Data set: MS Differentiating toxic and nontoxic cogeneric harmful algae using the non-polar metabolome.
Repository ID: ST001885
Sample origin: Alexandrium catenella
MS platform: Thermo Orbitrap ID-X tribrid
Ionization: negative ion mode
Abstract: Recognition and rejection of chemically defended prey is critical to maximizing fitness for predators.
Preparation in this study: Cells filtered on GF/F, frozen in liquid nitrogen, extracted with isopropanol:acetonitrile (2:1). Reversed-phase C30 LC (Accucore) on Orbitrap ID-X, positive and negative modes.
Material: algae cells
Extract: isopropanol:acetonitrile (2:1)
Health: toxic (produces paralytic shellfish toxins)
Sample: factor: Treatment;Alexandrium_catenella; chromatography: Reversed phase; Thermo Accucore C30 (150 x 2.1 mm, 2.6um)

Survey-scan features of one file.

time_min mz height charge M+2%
1.99 299.259 9.6e4 - -
2.00 699.381 4.0e5 1 -
2.00 544.290 2.8e5 - -
2.00 648.344 1.3e5 1 -
2.00 718.954 8.9e4 - -
2.00 476.303 4.1e5 1 -
2.00 429.286 2.2e5 - -
2.00 1513.099 2.0e5 1 49
2.00 659.401 1.7e5 - -
2.00 1654.089 1.2e5 1 44
2.00 430.297 1.1e5 - -
2.00 255.233 8.6e4 - -
2.01 771.396 1.8e5 - -
2.01 1550.394 1.3e5 2 -
2.01 1480.902 1.3e5 - -
2.01 213.015 9.6e4 - -
2.01 664.323 9.1e4 - -
2.02 381.231 4.0e5 1 -
2.02 1305.710 3.2e5 2 -
2.02 397.332 2.9e5 1 -
2.02 1796.080 1.5e5 1 -
2.02 173.435 1.5e5 - -
2.02 1235.215 1.2e5 2 -
2.02 1937.069 1.1e5 - -
2.02 1265.983 9.5e4 - -
2.02 671.416 8.4e4 - -
2.02 445.260 8.4e4 - -
2.02 1866.575 8.3e4 - -
2.03 709.384 5.4e5 1 -
2.03 629.348 4.4e5 1 -
2.03 395.244 3.1e5 1 -
2.03 333.220 2.7e5 1 35
2.03 720.400 2.6e5 1 -
2.03 618.385 1.7e5 - -
2.03 717.422 1.6e5 - -
2.03 990.532 1.4e5 2 -
2.03 646.417 8.1e4 - -
2.04 692.459 3.0e5 1 -
2.04 413.270 1.4e5 - -
2.04 689.246 1.3e5 1 -
2.04 705.242 1.2e5 1 -
2.04 879.431 9.5e4 1 -
2.05 580.339 2.8e5 1 -
2.05 863.483 1.3e5 1 -
2.05 785.410 1.2e5 - -
2.05 337.029 9.0e4 - -
2.05 395.317 8.3e4 - -
2.05 467.014 8.1e4 - -
2.06 339.290 2.3e5 - -
2.06 743.341 1.8e5 1 -
2.06 257.213 1.7e5 - -
2.06 386.197 9.6e4 - -
2.06 831.400 9.1e4 - -
2.07 734.186 3.5e5 1 -
2.07 1007.521 1.7e5 - -
2.07 1128.541 8.8e4 - -
2.07 341.306 8.3e4 - -
2.08 683.199 4.4e5 1 -
2.08 425.258 2.7e5 1 -
2.08 737.415 8.9e4 - -
2.08 1103.640 8.8e4 - -
2.08 601.029 8.3e4 - -
2.09 1269.530 3.8e5 1 44
2.09 665.325 3.8e5 1 30
2.09 756.490 3.5e5 1 -
2.09 381.247 2.5e5 1 -
2.09 469.285 2.4e5 - -
2.09 1083.490 1.9e5 - -
2.09 458.162 1.8e5 - -
2.09 1315.535 1.7e5 1 -
2.09 790.511 1.6e5 - -
2.09 860.454 1.6e5 - -
2.09 391.001 1.5e5 - -
2.09 692.344 1.3e5 - -
2.09 493.070 1.2e5 - -
2.09 757.565 1.1e5 - -
2.09 473.005 1.1e5 - -
2.09 367.231 1.1e5 - -
2.09 963.496 9.5e4 1 -
2.09 633.035 9.1e4 - -
2.09 385.010 8.4e4 - -
2.09 244.986 8.1e4 - -
2.10 1279.355 2.5e5 1 48
2.10 707.161 2.1e5 1 -
2.10 170.833 1.6e5 - -
2.10 513.311 1.4e5 - -
2.10 773.414 1.3e5 - -
2.10 875.444 1.2e5 - -
2.10 1113.464 1.1e5 1 -
2.10 846.475 1.1e5 - -
2.10 675.150 1.0e5 - -
2.10 419.295 8.9e4 - -
2.11 375.236 3.9e5 1 -
2.11 642.174 3.2e5 1 -
2.11 489.278 3.0e5 1 -
2.11 610.473 2.9e5 - -
2.11 401.164 2.9e5 - -
2.11 939.383 2.5e5 1 -
2.11 699.195 2.5e5 1 -
2.11 401.235 2.5e5 - -
